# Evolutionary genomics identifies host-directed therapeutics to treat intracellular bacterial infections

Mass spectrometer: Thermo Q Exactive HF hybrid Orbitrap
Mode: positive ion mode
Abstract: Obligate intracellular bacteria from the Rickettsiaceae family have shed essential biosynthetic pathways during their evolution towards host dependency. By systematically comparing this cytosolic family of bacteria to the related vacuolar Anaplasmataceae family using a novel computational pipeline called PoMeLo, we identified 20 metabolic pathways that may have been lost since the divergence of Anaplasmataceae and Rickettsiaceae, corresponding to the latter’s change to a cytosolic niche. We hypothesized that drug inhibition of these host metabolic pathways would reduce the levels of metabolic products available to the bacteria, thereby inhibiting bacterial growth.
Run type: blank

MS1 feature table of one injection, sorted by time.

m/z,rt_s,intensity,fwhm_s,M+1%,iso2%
397.1835,410,3.6e5,24,-,-
597.5926,410,1.4e5,5,34,-
815.6914,410,9.9e4,5,-,-
532.4707,410,7.9e4,4,-,-
510.4885,411,1.9e5,6,-,-
835.6663,411,1.6e5,6,55,-
527.5151,411,1.3e5,5,38,-
413.2668,411,2.6e5,25,-,-
578.6604,412,1.8e5,5,-,-
611.6077,412,9.2e4,4,-,-
464.3740,412,8.9e4,11,-,-
243.9418,413,1.8e5,29,-,-
579.5823,413,1.4e5,5,-,-
680.7024,413,8.1e4,4,-,-
712.6090,413,2.7e5,4,52,-
1210.9495,413,1.6e5,5,-,-
634.6041,413,1.3e5,7,-,-
469.3932,413,1.0e5,47,-,-
644.5609,413,1.0e5,2,-,-
459.3541,414,2.0e5,7,-,-
787.6686,414,1.9e5,5,-,-
629.5261,414,1.7e5,4,-,-
586.4531,414,1.1e5,2,-,-
331.0022,414,1.1e5,10,-,-
258.2792,414,1.1e5,44,-,-
305.1789,414,1.1e5,6,-,-
579.6637,414,1.0e5,5,-,-
648.5572,414,7.7e4,2,-,-
548.4649,414,3.9e5,4,-,-
274.2741,414,2.2e5,193,-,-
717.5634,414,1.7e5,8,-,-
406.3294,414,1.5e5,5,-,-
552.5156,414,1.2e5,3,-,-
223.2169,414,1.1e5,3,-,-
541.4509,414,1.1e5,3,-,-
356.2907,414,1.1e5,3,-,-
1080.9803,414,9.5e4,3,-,-
648.5907,414,8.4e4,3,-,-
490.3986,415,5.2e5,4,-,-
506.4208,415,3.2e5,6,-,-
230.2479,415,2.6e5,7,-,-
631.6220,415,1.5e5,4,-,-
802.4091,415,1.5e5,4,-,-
300.2018,415,1.4e5,12,-,-
308.8614,415,1.4e5,2,-,-
352.2461,415,1.3e5,6,-,-
723.6324,415,1.3e5,3,-,-
481.2839,415,1.3e5,11,-,-
320.2561,415,1.3e5,7,-,-
853.5167,415,1.3e5,7,-,-
327.2014,415,9.6e4,8,-,-
237.1122,415,8.8e4,4,-,-
369.3517,415,4.7e5,5,32,-
548.2701,415,3.1e5,5,-,-
517.4612,415,1.4e5,5,-,-
334.1990,415,1.4e5,5,-,-
562.4833,415,1.3e5,6,-,-
585.4498,415,1.1e5,6,-,-
674.6452,415,1.0e5,6,-,-
604.5399,415,1.0e5,6,-,-
540.5360,415,9.7e4,6,-,-
278.8931,415,9.6e4,4,-,-
393.8391,415,7.8e4,4,-,-
751.6642,415,4.7e5,5,51,-
350.2542,415,2.8e5,183,-,-
779.5931,415,2.1e5,7,-,-
492.4418,415,2.0e5,4,-,-
423.2831,415,2.0e5,4,-,-
380.3371,415,2.0e5,5,-,-
856.4574,415,1.8e5,4,-,-
813.4495,415,1.4e5,4,-,-
1211.9533,415,1.2e5,7,-,-
591.5814,415,9.1e4,6,-,-
538.5194,415,8.4e4,6,-,-
342.3087,415,8.2e4,9,-,-
564.3590,415,7.8e4,9,-,-
562.5195,416,3.7e5,6,44,-
548.7471,416,2.7e5,5,-,-
564.4988,416,2.5e5,5,-,-
491.4072,416,1.7e5,3,-,-
722.6291,416,1.7e5,5,-,-
658.5772,416,1.6e5,4,68,-
535.4725,416,1.6e5,7,-,-
308.2070,416,1.5e5,22,-,-
858.4727,416,1.4e5,5,-,-
1099.9035,416,1.4e5,4,-,-
707.5941,416,1.3e5,4,-,-
507.4247,416,1.2e5,4,-,-
476.3982,416,1.2e5,4,-,-
307.1752,416,1.2e5,4,-,-
453.3982,416,1.2e5,7,-,-
328.1758,416,1.2e5,7,-,-
221.2225,416,1.1e5,8,-,-
604.5661,416,4.2e5,4,-,-
1078.9739,416,4.0e5,2,68,-
549.2340,416,2.0e5,5,-,-
547.7647,416,2.0e5,4,-,-
479.4095,416,1.1e5,3,-,-
251.1854,416,1.0e5,7,-,-
363.3102,416,7.9e4,6,-,-
301.7934,417,4.3e5,7,-,-
236.1678,417,2.9e5,13,-,-
524.5041,417,2.6e5,4,-,-
816.6473,417,2.0e5,7,-,-
288.9220,417,1.7e5,8,-,-
615.4881,417,1.5e5,3,-,-
672.5921,417,1.3e5,5,-,-
223.1694,417,8.8e4,4,-,-
611.6069,417,1.0e5,3,-,-
377.2301,418,1.4e5,7,-,-
223.2170,418,1.0e5,17,-,-
519.4970,418,9.2e4,21,-,-
758.2222,419,4.7e5,5,64,67
646.5995,419,8.3e4,5,-,-
648.5923,419,8.2e4,5,-,-
591.4964,420,1.6e5,5,-,-
774.3787,420,8.2e4,3,-,-
273.1673,420,8.1e4,9,-,-
710.5187,421,1.1e5,10,-,-
436.3424,421,9.5e4,10,-,-
332.2905,421,2.4e5,6,-,-
329.2467,421,1.8e5,6,-,-
579.5827,421,1.2e5,5,-,-
343.2625,421,1.1e5,8,-,-
398.1868,421,7.8e4,5,-,-
722.5081,422,3.8e5,6,-,-
329.1571,422,1.4e5,8,-,-
707.4918,422,1.2e5,11,-,-
552.5354,422,1.0e5,5,-,-
305.1572,422,9.1e4,8,-,-
315.2311,422,8.3e4,6,-,-
795.4390,422,1.8e5,5,-,-
496.5092,422,1.3e5,5,36,-
781.5724,422,1.2e5,5,50,-
695.4995,422,1.2e5,26,-,-
800.3943,422,1.1e5,5,49,-
611.6290,422,1.1e5,8,-,-
879.5332,422,9.6e4,6,-,-
582.5939,422,1.7e5,8,35,-
309.1309,422,8.0e4,7,-,-
353.1571,423,5.5e5,7,19,-
667.5285,423,7.8e4,5,-,-
617.5123,423,1.6e5,6,-,-
823.4699,423,8.7e4,5,-,-
397.1835,423,3.4e5,7,-,-
796.4422,423,7.8e4,4,-,-
414.2686,423,7.7e4,8,-,-
700.5867,424,1.3e5,5,47,-
722.6294,424,8.2e4,5,-,-
851.5017,424,1.8e5,13,-,-
687.4433,424,1.0e5,10,-,-
618.5158,424,8.9e4,8,-,-
622.6141,424,8.5e4,9,-,-
714.6019,424,7.8e4,7,66,-
736.6453,425,4.1e5,5,40,10
517.4618,425,3.7e5,5,38,-
420.2593,425,8.3e4,8,-,-
707.5937,425,3.9e5,5,48,17
750.6600,425,1.5e5,5,52,-
694.5984,425,9.9e4,5,63,-
671.5225,426,4.7e5,3,64,16
595.5886,426,2.4e5,22,-,-
540.5358,426,8.0e4,15,-,-
459.3543,426,3.4e5,6,28,-
473.2648,426,1.8e5,9,-,-
301.7890,426,1.7e5,7,-,-
694.6707,426,1.5e5,4,67,-
698.5932,426,9.6e4,7,57,-
546.4881,426,9.6e4,5,-,-
529.4618,426,3.4e5,5,40,-
643.5275,427,2.0e5,5,37,-
472.4116,427,8.0e4,19,-,-
728.4972,427,7.9e4,20,-,-
778.5903,427,4.5e5,6,55,13
423.2833,427,2.6e5,5,29,-
334.1990,427,1.9e5,5,-,-
377.2296,427,1.6e5,8,-,-
406.3294,427,1.3e5,5,-,-
553.4598,428,2.3e5,4,-,-
352.2463,428,1.5e5,6,-,-
362.1939,428,1.1e5,4,-,-
1453.6884,428,8.2e4,3,81,-
766.4237,428,8.1e4,5,-,-
813.4502,429,1.1e5,4,-,-
385.3789,429,1.0e5,8,-,-
335.8805,429,9.7e4,9,-,-
756.6349,429,9.2e4,6,51,-
818.4052,429,2.0e5,4,-,-
290.2689,429,9.7e4,31,-,-
742.6199,429,8.6e4,6,-,-
761.5885,429,8.5e4,7,-,-
562.5197,430,9.0e4,9,-,-
748.5380,431,9.5e4,8,-,-
356.2906,432,8.6e4,38,-,-
823.4699,432,8.6e4,4,-,-
632.5982,433,8.5e4,6,53,-
797.4543,433,7.7e4,5,-,-
555.5813,434,1.8e5,5,45,-
1221.3466,434,1.1e5,5,-,-
524.5409,435,1.4e5,6,45,-
802.4105,435,1.3e5,5,51,-
1262.3727,435,1.2e5,4,116,75
1223.3439,435,1.1e5,4,61,-
795.4387,435,8.5e4,9,-,-
399.3083,435,9.7e4,33,-,-
1222.3454,436,1.5e5,4,-,-
1220.3457,436,1.1e5,4,-,-
1261.3725,436,9.5e4,4,-,-
393.2976,437,1.0e5,11,-,-
329.1572,439,1.5e5,35,-,-
273.1673,439,9.6e4,34,-,-
570.5460,440,8.0e4,11,-,-
382.3166,440,1.9e5,36,-,-
693.5791,440,1.0e5,5,-,-
687.4962,441,3.6e5,4,-,-
629.5518,441,7.9e4,7,-,-
545.4567,441,5.2e5,4,-,-
680.5829,441,4.1e5,4,38,12
722.6297,441,3.4e5,4,46,-
569.4550,441,2.8e5,4,-,-
709.6179,441,9.1e4,4,-,-
546.4628,442,3.9e5,5,47,-
736.6450,442,3.1e5,5,55,-
688.4985,442,1.3e5,5,-,-
563.4672,442,1.2e5,6,-,-
310.3099,443,1.8e5,6,-,-
637.6358,443,1.2e5,6,-,-
337.2353,443,1.2e5,34,-,-
301.7964,443,2.0e5,5,-,-
631.5553,443,1.1e5,5,-,-
305.1571,443,1.1e5,30,-,-
416.3736,443,7.9e4,66,-,-
501.4087,443,7.9e4,17,-,-
301.7893,444,2.0e5,8,-,-
541.5315,444,1.2e5,5,-,-
546.4875,444,1.1e5,8,-,-
466.4984,444,8.8e4,5,-,-
285.1309,445,2.0e5,34,-,-
664.6967,448,1.0e5,4,60,-
669.5433,452,8.0e4,6,-,-
397.1835,452,4.1e5,34,-,-
332.2906,452,2.8e5,35,-,-
239.2250,452,2.2e5,36,-,-
745.5956,452,9.2e4,8,-,-
837.6812,452,8.7e4,4,71,-
732.5492,452,7.7e4,21,50,-
815.7007,453,4.3e5,5,48,15
793.6449,453,2.5e5,5,54,-
309.1309,453,1.0e5,35,-,-
832.2410,453,3.9e5,5,81,71
722.5081,453,3.8e5,34,-,-
538.5192,453,1.4e5,6,34,-
740.6404,453,1.4e5,8,50,-
752.6188,453,1.1e5,4,53,-
667.5705,453,8.8e4,5,-,-
671.5227,454,1.5e5,4,-,-
555.5465,454,8.3e4,5,-,-
517.4619,454,2.0e5,5,45,-
666.5669,455,2.1e5,6,-,-
301.7888,455,1.3e5,9,-,-
227.2063,455,7.8e4,36,-,-
766.6556,456,2.2e5,8,64,-
772.6148,457,8.0e4,9,-,-
441.2099,458,8.4e4,18,-,-
443.3347,458,8.4e4,33,-,-
771.6115,459,1.5e5,8,-,-
576.5356,460,2.0e5,5,-,-
619.5274,460,2.0e5,5,33,-
879.5334,460,8.3e4,14,-,-
398.1869,460,9.8e4,33,-,-
335.1253,460,9.7e4,13,-,-
797.4550,460,9.5e4,5,-,-
315.2313,461,1.0e5,7,-,-
552.5355,461,8.2e4,6,48,-
329.2468,461,2.0e5,20,-,-
823.4700,462,1.1e5,5,-,-
413.2667,462,2.7e5,36,-,-
1295.3651,462,1.1e5,4,94,59
1294.3647,462,7.9e4,4,-,-
1336.3936,463,1.1e5,4,108,82
626.6377,463,7.7e4,3,-,-
580.5669,463,8.7e4,6,-,-
524.5407,465,8.7e4,5,-,-
374.2538,466,7.7e4,24,-,-
648.6294,467,1.1e5,5,-,-
668.6946,467,1.0e5,10,-,-
473.2649,467,1.8e5,8,34,-
308.8617,467,9.1e4,13,-,-
1493.7788,468,5.8e5,4,68,38
334.1990,468,1.5e5,5,-,-
377.2295,468,1.4e5,8,-,-
277.9221,468,7.7e4,13,-,-
774.3579,468,5.2e5,5,33,18
778.5903,468,3.6e5,6,49,-
846.4365,468,9.5e4,4,-,-
362.1940,468,8.4e4,5,-,-
670.6112,468,7.8e4,5,-,-
1509.7531,468,7.8e4,3,85,-
841.4815,468,7.7e4,4,-,-
459.3544,469,3.9e5,7,25,-
423.2833,469,2.0e5,5,29,-
352.2462,469,1.1e5,7,-,-
753.4286,469,4.7e5,5,34,-
656.5824,470,8.8e4,5,60,-
566.5887,474,1.6e5,5,50,-
301.7944,475,1.3e5,7,-,-
296.2198,476,2.1e5,160,-,-
414.2688,476,1.0e5,36,-,-
301.7905,479,1.3e5,4,-,-
420.2595,481,1.0e5,72,-,-
359.2405,482,7.8e4,30,-,-
621.6295,482,1.3e5,5,46,-
301.7891,483,1.3e5,8,-,-
947.2863,484,1.2e5,4,91,80
906.2601,484,4.1e5,5,85,73
1369.3851,487,9.6e4,4,103,76
1410.4108,487,7.8e4,4,115,-
536.1659,487,8.0e4,23,-,-
768.6718,488,1.2e5,6,54,-
773.6267,489,7.9e4,6,-,-
285.1309,489,2.2e5,34,-,-
569.4333,490,1.2e5,33,36,-
393.2977,492,9.2e4,16,-,-
361.2351,492,7.9e4,17,-,-
794.6872,493,7.8e4,8,-,-
441.2098,493,8.8e4,31,-,-
443.3346,494,9.6e4,32,-,-
354.1606,495,1.4e5,32,-,-
536.5771,495,9.1e4,4,48,-
830.4420,498,9.3e4,5,-,-
648.5604,498,9.3e4,9,-,-
647.5583,499,1.3e5,6,-,-
825.4867,499,8.7e4,5,-,-
751.6248,500,9.7e4,5,62,-
838.7287,501,9.6e4,5,52,-
596.5931,502,9.9e4,24,-,-
608.5984,502,8.9e4,6,-,-
565.6033,502,1.3e5,5,56,-
652.7078,502,9.0e4,5,-,-
846.2937,503,1.1e5,4,72,59
666.7230,503,7.7e4,5,-,-
1549.8425,505,2.0e5,5,80,-
786.4154,506,3.5e5,5,40,-
781.4605,506,1.5e5,5,45,-
672.6274,506,1.1e5,6,45,-
651.6503,506,1.1e5,7,-,-
1551.8449,506,8.9e4,4,-,-
459.3546,507,3.0e5,6,24,-
802.3895,507,2.6e5,5,40,-
377.2293,507,1.2e5,6,-,-
650.6450,507,1.2e5,6,-,-
684.6139,508,7.9e4,4,-,-
301.7931,508,1.5e5,3,-,-
757.6494,511,2.7e5,6,-,-
1023.3051,511,1.6e5,4,-,-
738.5518,511,7.6e4,26,-,-
981.2801,512,3.7e5,5,89,47
980.2789,512,3.5e5,5,-,-
744.6549,512,2.5e5,6,48,-
772.6855,512,1.4e5,4,65,-
732.6177,512,1.2e5,6,-,-
1021.3060,513,1.9e5,5,72,-
589.5313,513,1.3e5,29,-,-
1024.3042,513,1.0e5,4,50,-
758.6519,513,1.2e5,6,-,-
301.7950,514,1.4e5,3,-,-
399.3085,514,1.3e5,32,-,-
301.7882,517,1.0e5,5,-,-
301.7939,517,1.4e5,3,-,-
553.4599,519,8.7e4,13,-,-
385.2927,519,8.2e4,32,-,-
712.6232,521,1.2e5,5,58,-
301.7927,522,1.3e5,7,-,-
369.3517,528,1.3e5,14,-,-
694.6123,528,8.3e4,5,-,-
773.7521,528,8.7e4,7,60,-
759.7361,529,8.2e4,6,66,-
723.5108,531,1.3e5,31,-,-
920.3119,531,9.9e4,5,-,-
644.5615,531,7.9e4,20,-,-
921.3134,533,9.1e4,4,79,-
853.5180,534,7.8e4,4,-,-
858.4736,534,7.8e4,4,-,-
722.5086,536,4.0e5,31,-,-
636.6298,536,1.0e5,5,-,-
1095.3244,538,1.5e5,4,-,-
413.3241,538,8.3e4,95,-,-
1054.2982,538,3.0e5,5,89,96
1096.3253,538,1.8e5,4,88,54
814.4463,541,1.8e5,5,45,-
830.4203,541,1.1e5,5,56,-
410.3480,551,1.1e5,191,-,-
301.7884,552,1.2e5,6,-,-
845.7947,554,1.2e5,5,48,-
301.7936,556,1.3e5,7,-,-
385.2927,557,8.6e4,17,-,-
994.3310,558,9.2e4,4,84,82
635.5448,560,8.9e4,94,-,-
301.7963,560,1.3e5,3,-,-
1129.3175,562,2.6e5,5,97,68
